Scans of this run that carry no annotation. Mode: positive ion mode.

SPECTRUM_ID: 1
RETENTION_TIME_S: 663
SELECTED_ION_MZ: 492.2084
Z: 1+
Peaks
209.1178   100; 137.0602   76; 175.0759   31; 492.2032   30
121.0654   28; 210.1211   13; 181.0865   13; 205.0867   11
194.0942   10; 178.0995   9; 187.0758   9; 311.1286   8
161.0600   8; 138.0635   6; 168.0780   5; 160.0519   5
177.0916   5; 163.0755   5; 86.0971   5; 143.0495   4
164.0704   4; 131.0496   4

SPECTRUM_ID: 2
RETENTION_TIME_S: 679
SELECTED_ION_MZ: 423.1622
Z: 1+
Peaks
423.1639   100; 86.0972   2; 130.0654   1; 188.0715   1
107.0500   1; 269.0998   1; 311.1397   1; 167.0707   1
294.1143   1; 370.1378   1

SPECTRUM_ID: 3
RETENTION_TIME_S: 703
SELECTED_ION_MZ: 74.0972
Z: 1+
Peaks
74.0973   100; 56.0504   15; 57.0344   4; 58.0296   1
57.0537   1; 57.0456   1; 58.0660   1

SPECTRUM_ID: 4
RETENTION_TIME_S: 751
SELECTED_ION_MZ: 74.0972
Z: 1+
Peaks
74.0973   100; 56.0504   16; 57.0344   4; 58.0296   2
57.0538   2; 57.0456   1

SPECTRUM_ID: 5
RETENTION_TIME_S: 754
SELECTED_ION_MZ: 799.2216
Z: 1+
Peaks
799.2227   100; 107.0497   13; 531.1277   6; 263.0320   3
532.1282   2; 108.0534   1; 693.1816   1; 219.0194   1
513.1072   1

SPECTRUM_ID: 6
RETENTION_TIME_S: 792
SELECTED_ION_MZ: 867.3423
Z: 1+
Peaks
867.3442   100; 189.0528   61; 457.1850   24; 205.0474   10
458.1864   8; 444.1800   7; 190.0576   6; 175.0383   5
443.1677   4; 471.2039   2; 439.1781   2; 234.0870   2
719.2258   2; 625.2314   2; 565.9106   1; 232.0734   1
728.3895   1; 429.1530   1; 641.2590   1; 655.2437   1
231.8849   1; 70.0664   1

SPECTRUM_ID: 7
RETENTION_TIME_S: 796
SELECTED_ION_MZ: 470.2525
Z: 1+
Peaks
470.2521   100; 200.0825   32; 86.0972   12; 201.0862   5
229.0853   5; 245.1867   4; 426.2171   3; 438.1422   3
230.0911   3; 228.0769   3; 214.0983   2; 199.1821   2
147.0441   1; 109.1018   1; 126.0556   1; 107.0498   1
172.0877   1; 340.2616   1; 203.1802   1; 227.1760   1
240.8684   1; 455.1492   1

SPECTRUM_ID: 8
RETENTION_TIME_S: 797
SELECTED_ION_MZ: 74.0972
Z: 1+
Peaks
74.0973   100; 56.0504   15; 57.0344   4; 58.0296   2
57.0537   1; 58.0659   1

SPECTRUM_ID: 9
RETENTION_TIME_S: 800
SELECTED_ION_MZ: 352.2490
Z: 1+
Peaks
69.0708   100; 334.2415   90; 95.0863   86; 107.0497   83
81.0706   71; 76.0402   70; 105.0706   69; 67.0552   66
334.2028   61; 201.7729   58; 284.2583   52; 83.0501   52
111.0814   51; 107.0858   49; 247.1116   47; 133.1482   47
93.0710   46; 234.1037   45; 257.9533   43

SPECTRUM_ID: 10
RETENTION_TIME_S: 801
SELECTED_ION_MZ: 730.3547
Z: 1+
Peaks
730.3556   100; 323.1328   31; 470.2021   31; 583.2878   25
424.1969   23; 537.2817   16; 713.3325   14; 452.1914   11
226.0813   11; 538.2882   9; 566.2606   8; 471.2076   5
453.1787   5; 137.0607   4; 584.2911   4; 123.0532   3
324.1391   3; 305.1237   3; 565.2768   3; 712.3497   3
398.2052   3; 277.0831   2

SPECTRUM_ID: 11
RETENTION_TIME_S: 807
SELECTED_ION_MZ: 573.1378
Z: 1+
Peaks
573.1379   100; 107.0498   12; 263.0317   6; 467.0968   2
137.0602   1; 131.0491   1; 185.1180   1; 108.0529   1

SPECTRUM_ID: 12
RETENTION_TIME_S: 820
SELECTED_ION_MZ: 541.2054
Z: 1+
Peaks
541.2040   100; 303.0688   13; 137.0602   2; 497.2114   2
523.2516   1; 498.2227   1; 379.2463   1; 151.0755   1
361.2363   1; 235.1697   1; 203.1720   1; 279.1947   1
202.7964   1; 79.0737   1

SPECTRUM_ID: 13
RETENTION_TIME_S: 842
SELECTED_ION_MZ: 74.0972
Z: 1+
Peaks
74.0973   100; 56.0505   13; 57.0345   3; 58.0297   2

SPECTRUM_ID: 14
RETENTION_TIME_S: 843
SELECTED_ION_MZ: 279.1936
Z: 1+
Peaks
279.1937   100; 149.0239   10; 150.0271   1; 57.0706   1
95.0861   1

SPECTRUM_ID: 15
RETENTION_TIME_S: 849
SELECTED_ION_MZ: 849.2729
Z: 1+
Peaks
849.2844   100; 205.0479   26; 175.0361   5; 718.9571   4
137.0603   3; 86.0967   3; 115.8379   3; 112.9536   2

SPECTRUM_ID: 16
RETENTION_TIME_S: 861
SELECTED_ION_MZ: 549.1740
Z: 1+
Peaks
549.1723   100; 513.2653   8; 139.0905   3; 167.0707   2
77.0742   2

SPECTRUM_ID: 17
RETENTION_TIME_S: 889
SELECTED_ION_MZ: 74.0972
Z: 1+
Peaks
74.0973   100; 56.0504   13; 57.0344   3; 58.0296   2
57.0537   1; 57.0456   1

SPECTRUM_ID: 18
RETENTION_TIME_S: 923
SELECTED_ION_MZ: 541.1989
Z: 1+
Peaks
301.1201   100; 541.1972   36; 302.1228   13; 283.1105   4
171.0569   3

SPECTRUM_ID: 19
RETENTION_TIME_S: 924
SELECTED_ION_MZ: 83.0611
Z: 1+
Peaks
83.0612   100; 56.0504   21; 55.0552   11

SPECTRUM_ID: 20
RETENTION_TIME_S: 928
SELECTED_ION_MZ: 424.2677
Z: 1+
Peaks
424.2688   100; 59.0501   93; 203.0531   45; 201.0378   35
117.0915   33; 175.1341   18; 353.2323   9; 233.1760   4
406.2618   3; 57.0343   3; 335.2230   2; 216.0402   2

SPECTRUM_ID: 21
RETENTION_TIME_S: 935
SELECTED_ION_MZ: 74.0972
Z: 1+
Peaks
74.0973   100; 56.0504   13; 57.0344   3; 58.0296   2
57.0538   1; 58.0659   1

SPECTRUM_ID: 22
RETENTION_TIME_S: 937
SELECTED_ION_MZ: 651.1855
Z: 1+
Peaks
159.0418   100; 412.1493   47; 107.0499   23; 397.1290   22
641.1917   16; 115.0281   15; 502.8463   15; 208.2386   13
201.0802   12

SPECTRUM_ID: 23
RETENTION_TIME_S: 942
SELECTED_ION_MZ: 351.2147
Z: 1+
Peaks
351.2155   100; 333.2045   1

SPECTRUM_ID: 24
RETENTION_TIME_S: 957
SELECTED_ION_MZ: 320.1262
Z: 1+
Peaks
320.1266   100; 93.0704   3; 81.0706   3; 91.0549   3
177.0550   3; 95.0861   3; 303.1621   3; 303.1943   3
107.0862   2; 121.1017   2; 233.8525   2; 51.9289   2
139.9539   2; 217.2506   2; 97.0654   2; 107.0497   2
193.8797   2; 179.1320   2; 99.0182   2

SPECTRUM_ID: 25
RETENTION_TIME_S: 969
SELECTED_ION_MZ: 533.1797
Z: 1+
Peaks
533.1779   100; 137.0597   7; 436.1277   5; 56.0078   4
113.0677   4

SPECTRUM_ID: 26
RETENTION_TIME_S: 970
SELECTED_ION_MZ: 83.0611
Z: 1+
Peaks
83.0612   100; 56.0504   18; 55.0551   15

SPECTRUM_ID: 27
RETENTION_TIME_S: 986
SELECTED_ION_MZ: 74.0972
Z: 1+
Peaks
74.0973   100; 56.0504   14; 57.0344   3; 58.0297   2
57.0538   1

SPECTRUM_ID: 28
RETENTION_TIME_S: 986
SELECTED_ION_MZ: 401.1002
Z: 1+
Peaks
401.1014   100; 106.0503   5; 383.2643   4; 91.0546   3
89.0605   3; 90.0560   3; 109.9980   3; 60.0453   3
81.0708   3; 141.1663   2; 106.0168   2

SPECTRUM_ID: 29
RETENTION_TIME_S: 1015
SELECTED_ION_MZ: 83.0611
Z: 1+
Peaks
83.0611   100; 56.0504   22; 55.0550   9

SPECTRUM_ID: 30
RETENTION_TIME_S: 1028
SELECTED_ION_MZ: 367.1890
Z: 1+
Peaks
367.1927   100; 90.0555   7; 59.0500   7; 349.2007   6
106.0504   6; 81.0707   5; 137.0600   5; 350.2706   5
107.0856   5; 95.0864   5; 220.0093   4; 101.0605   4
138.0635   4; 87.9731   3; 51.0548   3

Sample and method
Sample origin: Cyrtopodium glutiniferum
Mass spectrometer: Q Exactive Plus
Preparation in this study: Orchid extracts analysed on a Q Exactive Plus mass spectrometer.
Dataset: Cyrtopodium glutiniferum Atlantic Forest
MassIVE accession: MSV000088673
